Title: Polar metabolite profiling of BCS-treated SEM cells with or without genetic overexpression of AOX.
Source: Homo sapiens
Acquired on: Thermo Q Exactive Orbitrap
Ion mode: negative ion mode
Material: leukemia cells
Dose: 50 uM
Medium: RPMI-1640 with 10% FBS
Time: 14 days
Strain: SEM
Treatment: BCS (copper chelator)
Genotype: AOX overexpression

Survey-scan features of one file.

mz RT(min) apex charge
106.996 5.45 2.9e6 -
228.997 5.45 1.9e6 -
188.984 5.45 1.6e6 -
214.995 5.45 1.6e6 -
395.008 5.47 8.8e6 -
398.959 5.47 5.7e6 1
232.993 5.47 3.4e6 -
791.002 5.47 2.4e6 -
164.989 5.47 2.1e6 -
262.988 5.49 2.9e6 -
155.992 5.50 1.1e7 -
258.009 5.50 5.5e6 -
795.940 5.50 3.4e6 -
123.994 5.50 3.2e6 -
212.984 5.50 2.3e6 -
88.106 5.50 2.1e6 -
352.981 5.50 1.8e6 -
396.021 5.52 2.1e6 -
231.990 5.52 1.9e7 -
107.991 5.52 5.4e6 -
398.967 5.52 5.3e6 -
162.002 5.52 3.6e6 -
177.979 5.52 3.0e6 -
791.017 5.52 3.0e6 -
395.035 5.54 3.7e6 -
138.020 5.55 2.5e7 -
276.987 5.55 1.5e7 -
151.981 5.55 7.5e6 -
153.988 5.55 2.3e6 -
154.996 5.57 2.3e6 -
257.865 5.57 2.1e6 -
258.010 5.59 5.8e6 -
261.206 5.59 2.1e6 -
308.981 5.60 3.5e7 -
87.885 5.60 2.2e7 -
155.000 5.60 1.4e7 -
98.743 5.60 5.1e6 -
205.974 5.60 1.9e6 -
394.965 5.62 2.4e9 1
790.942 5.62 4.4e8 1
87.996 5.62 6.8e6 -
257.963 5.62 4.9e6 -
277.995 5.62 4.3e6 -
225.997 5.62 2.5e6 -
184.961 5.62 2.1e6 -
352.981 5.62 1.6e6 -
206.990 5.62 1.6e6 -
398.957 5.64 5.0e6 -
309.984 5.64 4.8e6 -
257.869 5.64 4.0e6 -
232.985 5.64 2.7e6 -
88.107 5.64 2.3e6 -
201.021 5.64 2.3e6 -
198.002 5.64 2.0e6 -
307.988 5.66 4.9e7 -
395.169 5.66 4.7e6 -
153.997 5.67 1.9e8 -
261.995 5.67 4.8e6 -
258.089 5.67 4.4e6 -
106.996 5.67 3.0e6 -
139.023 5.67 2.1e6 -
189.991 5.67 1.7e6 -
257.959 5.69 5.8e6 -
258.099 5.69 1.7e6 -
257.873 5.69 4.5e6 -
124.987 5.69 1.7e6 -
154.996 5.69 1.7e6 -
243.987 5.69 1.6e6 -
258.003 5.71 3.1e6 -
229.016 5.72 2.9e6 -
394.759 5.74 3.3e6 -
202.987 5.74 1.7e6 -
228.012 5.76 2.4e7 -
395.035 5.76 2.4e6 -
758.970 5.77 7.2e6 1
272.002 5.77 6.6e6 -
198.014 5.77 5.6e6 1
258.093 5.77 2.1e6 -
269.039 5.79 3.7e6 1
181.992 5.82 9.3e6 1
138.002 5.82 5.1e6 -
380.986 5.82 1.7e6 -
367.006 5.84 2.0e6 -
167.005 5.87 5.3e6 -
80.965 5.87 2.6e6 -
255.233 5.87 2.3e6 1
112.988 5.91 2.4e6 -
94.980 5.91 2.2e6 -
142.998 5.96 5.0e6 -
85.029 6.01 2.9e6 -
390.036 6.01 1.7e6 -
145.014 6.04 2.2e6 -
129.019 6.06 2.4e7 -
99.009 6.06 5.2e6 -
111.009 6.06 5.1e6 -
190.036 6.06 4.4e6 -
347.026 6.08 3.2e6 1
191.020 6.09 1.4e7 -
173.009 6.09 1.2e7 1
391.033 6.09 6.8e6 1
130.087 6.09 4.5e6 1
137.104 6.09 2.7e6 -
409.043 6.09 2.1e6 1
102.019 6.09 2.1e6 -
142.998 6.11 7.7e6 -
233.030 6.14 6.4e6 1
147.030 6.14 5.7e6 -
537.008 6.14 2.4e6 -
138.020 6.16 9.3e6 -
362.993 6.23 3.7e7 -
275.013 6.23 3.3e7 -
555.021 6.23 4.7e6 -
89.024 6.33 8.9e6 -
111.009 6.36 2.2e6 -
726.996 6.41 7.3e6 1
276.016 6.41 4.0e6 -
394.964 6.46 2.3e8 1
257.981 6.46 6.8e7 1
306.985 6.46 2.3e7 1
790.941 6.46 1.1e7 1
138.986 6.46 9.8e6 -
152.989 6.46 9.8e6 -
229.986 6.46 7.2e6 -
169.992 6.46 6.3e6 -
350.975 6.46 4.0e6 -
89.024 6.48 7.8e6 -
363.996 6.53 5.5e6 -
335.017 6.53 1.4e7 -
245.015 6.53 3.4e6 1
394.965 6.58 2.9e8 1
257.981 6.58 7.9e7 1
306.985 6.58 2.9e7 1
790.941 6.58 1.9e7 1
152.989 6.58 1.2e7 -
138.986 6.58 1.1e7 -
229.986 6.58 7.6e6 -
169.992 6.58 7.4e6 -
350.975 6.58 4.2e6 1
260.992 6.58 2.4e6 1
122.991 6.58 2.0e6 -
351.012 6.65 3.3e6 -
336.020 6.65 2.1e6 -
394.965 6.76 4.9e8 1
257.981 6.76 9.7e7 1
306.985 6.76 5.0e7 1
790.942 6.76 4.0e7 1
138.986 6.76 1.2e7 -
152.988 6.76 1.0e7 -
229.986 6.76 7.3e6 -
364.990 6.76 7.0e6 1
169.992 6.76 6.7e6 1
260.993 6.76 3.4e6 1
276.988 6.76 2.8e6 -
350.975 6.76 2.7e6 -
275.979 6.76 2.0e6 -
303.974 6.76 1.8e6 -
122.991 6.76 1.7e6 -
394.965 6.81 1.4e8 1
257.981 6.81 2.6e7 1
306.985 6.81 1.4e7 1
229.986 6.81 2.1e6 -
142.999 6.99 1.9e6 -
142.998 7.09 2.0e6 -
89.024 7.14 1.8e6 -
249.061 7.16 2.2e6 -
142.998 7.16 1.6e6 -
364.991 7.19 1.3e8 1
128.035 7.19 2.3e7 1
165.996 7.19 2.4e6 -
146.046 7.19 2.4e6 -
321.001 7.21 3.0e6 -
172.025 7.21 1.9e6 -
394.965 7.24 8.7e7 1
257.981 7.24 1.3e7 1
306.985 7.24 8.6e6 1
274.000 7.24 6.2e6 1
152.989 7.24 2.0e6 -
230.010 7.24 1.8e6 1
390.036 7.26 2.7e6 -
391.033 7.26 1.2e7 1
383.047 7.26 7.5e6 1
99.009 7.26 1.8e6 -
191.020 7.29 3.0e7 1
129.019 7.29 2.0e7 1
333.019 7.29 6.7e6 -
289.029 7.29 2.9e6 1
181.992 7.29 2.7e6 -
114.056 7.36 6.5e6 1
261.061 7.41 4.0e6 1
257.981 7.44 3.5e6 1
105.019 7.49 2.3e6 -
394.965 7.51 2.8e7 1
257.981 7.51 6.5e6 1
167.005 7.51 2.6e6 -
306.985 7.51 2.2e6 1
94.980 7.54 2.8e6 -
190.094 7.56 2.7e6 -
257.981 7.56 1.9e6 1
180.067 7.56 1.7e6 1
94.980 7.71 3.0e6 -
91.022 7.71 1.8e6 -
394.966 7.78 2.9e7 1
257.981 7.78 3.8e6 1
306.985 7.78 2.9e6 1
257.981 7.84 1.7e6 1
94.980 7.86 2.9e6 -
394.965 7.91 2.6e7 1
257.981 7.91 4.6e6 1
306.985 7.91 2.6e6 1
219.175 7.91 2.2e6 -
130.014 7.94 3.3e6 -
394.965 8.01 2.5e7 1
257.981 8.01 2.8e6 1
306.985 8.01 2.3e6 1
363.038 8.02 3.7e6 1
381.048 8.02 2.4e6 -
103.004 8.07 1.4e7 -
142.998 8.07 3.2e6 -
163.025 8.12 7.5e7 1
335.042 8.12 3.0e7 1
334.047 8.12 7.9e6 -
355.052 8.12 5.2e6 -
138.020 8.12 3.4e6 -
307.048 8.14 2.0e7 1
337.058 8.14 6.7e6 1
306.051 8.14 4.9e6 -
336.062 8.14 1.6e6 -
165.040 8.19 1.9e7 1
138.020 8.19 3.2e6 -
135.030 8.22 8.9e7 1
279.053 8.22 3.6e7 1
278.056 8.22 9.2e6 -
309.063 8.22 5.9e6 1
327.057 8.22 4.5e6 1
308.067 8.22 1.6e6 -
226.996 8.24 3.8e7 1
173.009 8.24 8.6e6 -
208.986 8.24 5.9e6 1
99.009 8.24 4.5e6 -
111.009 8.24 2.2e6 -
226.012 8.26 1.8e6 1
142.999 8.27 7.7e6 1
245.043 8.27 5.1e6 1
320.998 8.27 4.4e6 1
316.991 8.27 1.8e6 1
98.967 8.29 2.0e6 -
145.014 8.32 2.6e8 1
129.019 8.32 9.7e6 -
115.004 8.32 7.2e6 -
96.970 8.32 4.7e6 -
87.009 8.32 2.8e6 -
180.991 8.32 2.2e6 -
214.996 8.32 2.2e6 -
161.009 8.32 1.8e6 -
291.036 8.34 3.4e6 1
337.041 8.34 2.1e6 1
391.032 8.36 4.2e6 -
174.041 8.37 2.3e6 -
190.036 8.39 7.2e6 1
111.009 8.49 1.6e6 -
394.965 8.54 2.8e8 1
257.981 8.54 6.3e7 1
306.985 8.54 2.5e7 1
364.991 8.54 1.2e7 1
152.989 8.54 1.1e7 -
138.986 8.54 9.1e6 -
169.992 8.54 7.8e6 -
350.975 8.54 3.4e6 -
260.993 8.54 1.9e6 -
274.000 8.54 1.7e6 -
138.020 8.62 3.0e6 -
94.980 8.65 3.2e6 -
94.980 8.72 3.5e6 -
195.051 8.72 3.5e6 -
165.040 8.75 2.4e7 -
339.074 8.75 6.2e6 1
365.053 8.79 3.1e6 -
168.012 8.80 6.4e6 -
129.019 8.82 8.7e6 -
94.980 8.82 3.7e6 -
130.051 8.82 2.3e6 1
383.047 8.85 1.9e6 1
101.024 8.90 2.4e6 1
375.038 8.92 4.7e6 1
189.004 8.92 1.7e6 -
406.008 8.94 3.0e6 -
393.048 8.94 2.3e6 1
368.055 8.94 1.6e6 -
391.032 8.94 1.6e6 1
358.046 8.96 6.9e6 -
394.965 8.97 1.9e7 1
175.016 8.97 1.1e7 -
175.014 8.97 5.0e6 -
175.001 8.97 1.7e6 -
306.985 8.97 1.7e6 -
87.009 8.99 1.4e7 -
174.963 8.99 9.3e6 -
300.039 8.99 6.0e6 -
175.030 9.02 7.4e7 -
175.033 9.02 2.6e7 -
175.035 9.02 1.3e7 -
124.007 9.02 1.3e7 -
175.025 9.09 3.4e9 1
115.003 9.09 8.3e7 1
87.009 9.09 2.0e7 1
174.017 9.09 6.1e6 -
353.061 9.12 3.3e6 -
177.029 9.14 4.3e7 -
175.085 9.14 1.0e7 -
113.024 9.14 5.5e6 -
71.014 9.14 3.9e6 -
86.000 9.14 2.8e6 -
257.981 9.14 2.0e6 -
175.011 9.17 3.8e6 -
351.057 9.19 9.3e7 -
85.029 9.19 2.4e6 -
375.002 9.19 2.0e6 -
175.045 9.19 1.6e6 -
394.965 9.21 2.0e7 1
175.087 9.21 9.0e6 -
111.009 9.21 3.3e6 -
71.014 9.21 2.9e6 -
257.981 9.21 1.8e6 -
306.985 9.21 1.8e6 -
175.017 9.24 2.0e7 1
87.009 9.24 1.8e7 -
175.018 9.24 1.7e7 1
352.060 9.24 1.3e7 -
174.964 9.24 9.5e6 -
331.072 9.24 4.3e6 -
178.032 9.24 3.1e6 -
145.062 9.26 2.2e6 -
112.988 9.26 2.1e6 -
174.959 9.29 2.9e6 -
127.004 9.31 7.3e6 -
373.039 9.31 5.9e6 -
175.009 9.31 2.9e6 -
175.041 9.31 2.5e6 -
838.140 9.34 1.8e6 -
360.046 9.36 3.5e6 -
175.090 9.36 1.7e6 -
359.042 9.39 2.8e7 -
175.003 9.39 1.7e6 -
175.048 9.39 1.6e6 -
229.976 9.44 1.8e6 -
367.052 9.48 1.0e7 1
375.038 9.48 5.6e6 1
385.062 9.48 4.3e6 1
406.008 9.48 3.7e6 -
393.048 9.48 3.1e6 1
573.031 9.48 2.3e6 1
396.998 9.48 2.1e6 -
391.032 9.48 2.1e6 -
309.019 9.48 2.0e6 -
91.022 9.48 1.8e6 -
138.020 9.51 4.3e6 -
128.035 9.56 2.2e6 -
94.980 9.61 2.9e6 -
128.035 9.63 9.2e6 -
277.943 9.65 2.9e6 -
146.046 9.66 7.0e7 1
138.020 9.68 2.7e6 -
115.004 9.73 1.9e6 -
174.041 9.78 1.0e7 1
91.022 9.78 1.7e6 -
96.969 9.83 5.2e6 -
182.059 9.83 4.7e6 -
244.059 9.83 2.8e6 -
132.030 9.83 1.9e6 1
87.009 9.93 3.7e6 -
503.054 9.96 2.5e7 1
304.061 9.98 9.0e6 1
394.965 9.98 8.5e6 1
506.058 9.98 4.2e6 1
171.006 10.01 6.1e6 -
94.980 10.01 3.2e6 -
191.020 10.11 3.7e7 -
87.009 10.11 8.8e6 -
111.009 10.11 5.0e6 -
94.980 10.11 3.6e6 -
165.040 10.11 3.4e6 -
209.030 10.13 1.3e7 -
99.009 10.13 3.3e6 1
85.029 10.13 1.9e6 -
410.046 10.13 1.7e6 1
401.057 10.15 5.4e6 -
419.068 10.15 4.2e6 1
383.047 10.15 3.2e6 1
147.030 10.15 3.2e7 1
129.019 10.15 2.3e7 -
101.024 10.15 2.3e6 -
409.043 10.18 1.3e7 -
427.054 10.18 1.1e7 -
391.032 10.18 4.8e6 -
408.047 10.18 3.2e6 -
117.019 10.18 3.0e6 1
426.057 10.18 2.8e6 -
192.023 10.18 2.5e6 -
394.965 10.20 1.8e7 1
367.052 10.20 7.0e6 1
